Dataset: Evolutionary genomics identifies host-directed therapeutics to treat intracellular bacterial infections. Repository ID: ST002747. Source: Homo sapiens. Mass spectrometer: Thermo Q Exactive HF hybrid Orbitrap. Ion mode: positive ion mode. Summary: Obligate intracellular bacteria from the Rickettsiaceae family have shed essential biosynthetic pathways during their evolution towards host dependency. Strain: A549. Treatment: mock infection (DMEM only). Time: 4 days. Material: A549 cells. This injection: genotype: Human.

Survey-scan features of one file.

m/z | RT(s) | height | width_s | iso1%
60.058 | 323 | 3.2e5 | 4 | -
136.076 | 323 | 3.7e5 | 3 | -
304.187 | 323 | 2.6e5 | 3 | -
193.053 | 324 | 4.0e5 | 10 | -
173.092 | 324 | 3.5e5 | 7 | -
452.277 | 324 | 3.1e5 | 8 | 27
84.081 | 324 | 2.5e6 | 8 | -
100.076 | 324 | 2.4e6 | 4 | -
258.170 | 324 | 1.3e6 | 4 | 15
191.057 | 324 | 4.0e5 | 11 | -
214.102 | 325 | 6.8e5 | 9 | -
214.100 | 325 | 6.2e5 | 11 | -
77.039 | 325 | 4.4e5 | 8 | -
214.074 | 325 | 3.1e5 | 13 | -
274.176 | 326 | 2.2e6 | 11 | 13
435.009 | 326 | 4.6e5 | 11 | -
362.185 | 326 | 3.4e5 | 4 | -
166.072 | 326 | 1.2e6 | 10 | -
302.196 | 326 | 2.1e6 | 3 | 13
482.325 | 326 | 1.2e6 | 6 | 25
88.112 | 326 | 7.8e5 | 20 | -
174.022 | 326 | 4.9e5 | 13 | -
480.308 | 326 | 4.4e5 | 6 | 24
217.068 | 326 | 3.4e5 | 9 | -
296.158 | 326 | 2.8e5 | 6 | -
100.076 | 327 | 2.3e6 | 2 | -
192.047 | 327 | 3.7e5 | 8 | -
338.342 | 327 | 2.6e5 | 16 | -
280.944 | 327 | 2.4e5 | 14 | -
214.077 | 328 | 7.4e5 | 59 | -
524.371 | 328 | 1.8e6 | 3 | 34
132.102 | 328 | 1.4e6 | 20 | -
290.973 | 328 | 6.0e5 | 12 | -
285.994 | 328 | 5.7e5 | 14 | -
334.295 | 328 | 4.8e5 | 4 | 16
487.352 | 328 | 2.5e5 | 6 | -
180.069 | 328 | 2.5e5 | 8 | -
100.076 | 329 | 2.4e6 | 3 | -
529.399 | 329 | 1.9e6 | 3 | 30
61.040 | 329 | 1.4e6 | 9 | -
293.191 | 329 | 6.8e5 | 3 | 38
104.071 | 329 | 4.8e5 | 8 | -
585.374 | 329 | 4.0e5 | 5 | -
192.047 | 329 | 3.6e5 | 6 | -
318.148 | 329 | 4.4e5 | 7 | -
304.187 | 329 | 4.2e5 | 3 | -
523.359 | 329 | 4.2e5 | 3 | -
84.126 | 329 | 3.4e5 | 2 | -
169.257 | 330 | 2.0e6 | 4 | 5
68.130 | 331 | 9.9e5 | 5 | -
66.115 | 331 | 7.8e5 | 5 | -
454.293 | 331 | 6.2e5 | 5 | 28
155.054 | 331 | 4.2e5 | 10 | -
510.392 | 331 | 3.3e5 | 3 | -
251.106 | 331 | 2.7e5 | 4 | -
77.039 | 331 | 3.6e5 | 10 | -
61.040 | 332 | 1.3e6 | 3 | -
313.154 | 332 | 1.2e6 | 5 | 23
132.102 | 332 | 8.7e5 | 2 | -
127.073 | 332 | 4.5e5 | 8 | -
176.111 | 332 | 4.0e5 | 8 | -
84.081 | 333 | 2.1e6 | 11 | -
344.218 | 333 | 4.2e5 | 5 | -
508.376 | 333 | 4.1e5 | 4 | 31
214.099 | 334 | 6.3e5 | 4 | -
244.154 | 334 | 6.1e5 | 5 | -
259.147 | 334 | 4.7e5 | 8 | 18
495.327 | 334 | 3.4e5 | 5 | -
440.313 | 334 | 3.8e5 | 7 | -
241.227 | 334 | 4.9e5 | 6 | 17
112.112 | 335 | 2.0e6 | 7 | -
152.047 | 335 | 1.9e6 | 10 | 7
83.060 | 335 | 1.4e6 | 4 | -
294.145 | 335 | 5.6e5 | 3 | 13
133.072 | 335 | 4.2e5 | 10 | -
72.081 | 335 | 3.9e5 | 5 | -
304.187 | 336 | 4.5e5 | 3 | 16
309.144 | 336 | 3.4e5 | 4 | -
90.091 | 336 | 1.1e6 | 1 | -
61.040 | 336 | 1.3e6 | 4 | -
214.102 | 337 | 5.8e5 | 3 | -
214.074 | 337 | 2.8e5 | 23 | -
148.043 | 337 | 2.9e5 | 20 | -
468.308 | 338 | 1.2e6 | 3 | 23
426.169 | 338 | 8.6e5 | 3 | 23
352.165 | 338 | 3.7e5 | 5 | -
251.150 | 338 | 2.9e5 | 4 | -
438.298 | 338 | 1.4e6 | 3 | 23
102.055 | 338 | 1.1e6 | 3 | -
430.265 | 338 | 2.6e5 | 3 | -
480.308 | 339 | 2.4e5 | 3 | -
83.060 | 339 | 1.3e6 | 2 | -
74.096 | 339 | 2.5e6 | 2 | -
60.058 | 339 | 3.1e5 | 21 | -
102.128 | 340 | 2.0e6 | 8 | -
205.118 | 340 | 1.2e6 | 6 | 10
60.045 | 340 | 1.1e6 | 13 | -
114.091 | 340 | 1.1e6 | 7 | -
132.102 | 340 | 9.0e5 | 31 | -
357.213 | 340 | 7.5e5 | 3 | 18
